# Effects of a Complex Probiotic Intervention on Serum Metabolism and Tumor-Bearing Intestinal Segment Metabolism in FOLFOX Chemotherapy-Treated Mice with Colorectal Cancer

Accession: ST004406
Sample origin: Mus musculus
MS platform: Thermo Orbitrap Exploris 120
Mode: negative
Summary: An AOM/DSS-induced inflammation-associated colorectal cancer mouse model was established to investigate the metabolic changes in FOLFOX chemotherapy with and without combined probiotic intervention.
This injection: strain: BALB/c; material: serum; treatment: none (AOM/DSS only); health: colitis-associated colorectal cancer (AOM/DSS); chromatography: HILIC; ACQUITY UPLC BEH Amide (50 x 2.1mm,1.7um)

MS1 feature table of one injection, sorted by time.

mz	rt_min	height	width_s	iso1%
249.185	2.27	5.1e4	4	-
265.043	2.27	4.9e4	4	-
303.018	2.27	4.6e4	3	-
401.971	2.27	3.5e4	4	-
257.102	2.27	3.4e4	4	-
115.076	2.27	3.3e4	12	-
281.268	2.27	2.2e4	16	-
279.212	2.27	2.1e4	20	-
188.860	2.27	2.1e4	6	-
182.031	2.27	1.7e4	16	-
697.355	2.29	5.3e4	3	-
393.263	2.29	2.8e4	5	-
869.608	2.29	2.6e4	8	-
401.180	2.29	2.1e4	3	-
865.577	2.29	2.1e4	8	-
187.097	2.29	1.7e4	9	-
141.016	2.30	1.3e6	3	-
346.140	2.30	3.4e4	3	-
255.214	2.30	3.4e4	11	-
167.931	2.30	1.7e4	6	-
357.213	2.31	2.0e5	3	-
271.191	2.31	1.3e5	8	14
263.164	2.31	6.2e4	5	-
309.170	2.31	3.5e4	7	-
843.657	2.32	1.2e5	3	-
307.154	2.32	1.1e5	5	-
216.981	2.32	9.9e4	4	-
194.045	2.32	3.9e4	4	-
255.246	2.32	3.5e4	13	-
158.939	2.32	3.2e4	13	-
159.029	2.32	3.2e4	6	-
265.181	2.32	2.1e4	3	-
230.996	2.34	1.4e6	4	8
109.040	2.34	2.2e5	4	-
277.073	2.34	1.0e5	11	-
252.978	2.34	6.5e4	4	-
353.929	2.34	5.6e4	4	-
410.199	2.34	4.4e4	4	-
268.952	2.34	4.4e4	3	-
315.974	2.34	3.7e4	3	-
241.144	2.34	3.4e4	5	-
337.955	2.34	3.1e4	3	-
227.103	2.35	2.6e4	3	-
276.077	2.35	2.3e4	10	-
281.139	2.35	2.1e4	3	-
274.104	2.35	2.0e4	13	-
231.943	2.35	1.8e4	16	-
269.175	2.36	3.7e5	5	15
267.159	2.36	1.0e5	5	17
223.170	2.36	8.0e4	5	-
686.329	2.36	6.3e4	3	-
186.077	2.36	2.6e4	6	-
135.045	2.36	2.4e4	21	-
662.329	2.38	7.8e4	3	-
243.054	2.38	1.9e4	7	-
103.035	2.39	4.5e5	8	-
257.175	2.39	3.1e5	6	16
642.361	2.39	5.1e4	3	-
246.088	2.39	3.2e4	4	-
325.201	2.39	2.2e4	8	-
295.154	2.40	5.3e4	5	-
225.795	2.40	2.3e4	12	-
188.082	2.41	1.3e6	5	12
283.077	2.41	9.5e5	6	9
256.058	2.41	2.7e5	6	-
251.078	2.41	1.6e5	4	-
638.329	2.41	6.0e4	2	-
172.064	2.41	3.2e4	3	-
220.082	2.41	3.1e4	7	-
316.953	2.41	2.5e4	3	-
363.141	2.41	2.0e4	3	-
343.119	2.41	1.8e4	3	-
215.032	2.42	4.6e5	7	7
242.051	2.42	2.7e5	10	-
386.200	2.42	1.5e5	3	-
258.055	2.42	1.1e5	6	-
195.810	2.42	7.7e4	3	-
525.033	2.42	5.7e4	3	-
614.330	2.42	4.4e4	4	-
273.090	2.42	4.2e4	4	-
175.097	2.42	3.5e4	4	-
267.123	2.42	2.2e4	4	-
285.093	2.44	1.8e5	4	-
258.074	2.44	8.4e4	4	-
222.098	2.44	4.2e4	4	-
319.139	2.44	3.0e4	3	-
144.103	2.44	2.3e4	4	-
130.050	2.45	4.2e5	4	-
643.287	2.45	3.1e5	2	-
384.184	2.45	2.6e5	3	17
106.041	2.45	2.2e5	26	-
193.071	2.45	1.9e5	4	-
134.865	2.45	1.9e5	13	-
136.863	2.45	8.5e4	26	-
206.049	2.45	5.7e4	2	-
261.087	2.45	5.6e4	3	-
236.078	2.45	5.1e4	4	-
248.092	2.45	5.0e4	23	-
217.877	2.45	4.0e4	24	-
229.048	2.45	3.7e4	4	-
